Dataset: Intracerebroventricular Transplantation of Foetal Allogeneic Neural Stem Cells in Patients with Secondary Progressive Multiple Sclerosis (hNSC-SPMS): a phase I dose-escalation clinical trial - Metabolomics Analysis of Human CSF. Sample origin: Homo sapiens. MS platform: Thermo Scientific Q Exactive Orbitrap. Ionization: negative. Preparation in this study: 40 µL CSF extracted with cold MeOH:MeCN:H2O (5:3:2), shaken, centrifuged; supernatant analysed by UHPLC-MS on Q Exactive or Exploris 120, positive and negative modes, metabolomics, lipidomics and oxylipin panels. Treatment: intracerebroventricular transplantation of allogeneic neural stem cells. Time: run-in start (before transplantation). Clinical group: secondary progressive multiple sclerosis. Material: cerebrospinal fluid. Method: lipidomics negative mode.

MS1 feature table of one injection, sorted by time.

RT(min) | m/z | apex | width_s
4.81 | 450.9805 | 9.3e3 | 3
4.81 | 254.2208 | 7.8e3 | 9
4.81 | 525.1341 | 7.2e3 | 4
4.82 | 671.1000 | 4.1e4 | 9
4.82 | 389.2914 | 2.7e4 | 9
4.82 | 449.0436 | 2.2e4 | 7
4.82 | 449.0983 | 1.2e4 | 12
4.82 | 597.1001 | 1.1e4 | 10
4.82 | 264.1818 | 7.6e3 | 2
4.82 | 243.1352 | 6.9e3 | 8
4.82 | 227.0288 | 6.0e3 | 4
4.83 | 247.0178 | 1.8e4 | 11
4.83 | 243.0535 | 1.1e4 | 7
4.83 | 368.9768 | 8.9e3 | 6
4.83 | 376.9069 | 7.6e3 | 10
4.83 | 655.1594 | 1.1e4 | 12
4.83 | 242.8667 | 7.5e3 | 3
4.83 | 282.9951 | 7.0e3 | 7
4.83 | 179.8595 | 5.9e3 | 7
4.83 | 131.0702 | 5.9e3 | 5
4.84 | 201.1492 | 7.4e3 | 3
4.84 | 164.8883 | 6.9e3 | 3
4.85 | 250.1450 | 9.2e3 | 11
4.85 | 674.1287 | 6.9e3 | 3
4.85 | 396.9719 | 6.6e3 | 3
4.85 | 181.0088 | 6.3e3 | 8
4.85 | 138.0662 | 5.9e3 | 3
4.85 | 222.9366 | 5.7e3 | 4
4.86 | 150.9878 | 9.1e3 | 5
4.86 | 341.2083 | 6.9e3 | 4
4.86 | 177.0774 | 6.0e3 | 3
4.86 | 196.1338 | 5.9e3 | 5
4.86 | 204.1236 | 5.7e3 | 5
4.87 | 581.1409 | 7.2e3 | 5
4.87 | 267.2333 | 6.3e3 | 2
4.87 | 301.0060 | 7.8e3 | 10
4.87 | 232.9654 | 7.0e3 | 5
4.87 | 161.9128 | 6.3e3 | 8
4.88 | 525.1323 | 7.5e3 | 4
4.88 | 201.8585 | 7.5e3 | 7
4.88 | 271.8613 | 6.9e3 | 3
4.88 | 172.1416 | 6.2e3 | 4
4.88 | 164.8883 | 6.1e3 | 2
4.88 | 167.0705 | 6.0e3 | 7
4.89 | 222.6786 | 1.0e4 | 5
4.89 | 176.8945 | 7.4e3 | 4
4.89 | 215.1650 | 6.3e3 | 6
4.90 | 669.1205 | 8.3e3 | 11
4.90 | 158.1258 | 6.8e3 | 11
4.90 | 239.1651 | 6.0e3 | 3
4.90 | 140.0342 | 5.4e3 | 4
4.90 | 175.1332 | 4.8e3 | 4
4.90 | 683.1724 | 7.3e3 | 4
4.91 | 221.0245 | 1.3e4 | 6
4.92 | 449.0621 | 6.0e3 | 3
4.93 | 184.1336 | 5.1e3 | 2
4.94 | 364.9611 | 6.2e3 | 7
4.95 | 214.1083 | 7.2e3 | 14
4.95 | 179.8595 | 6.6e3 | 4
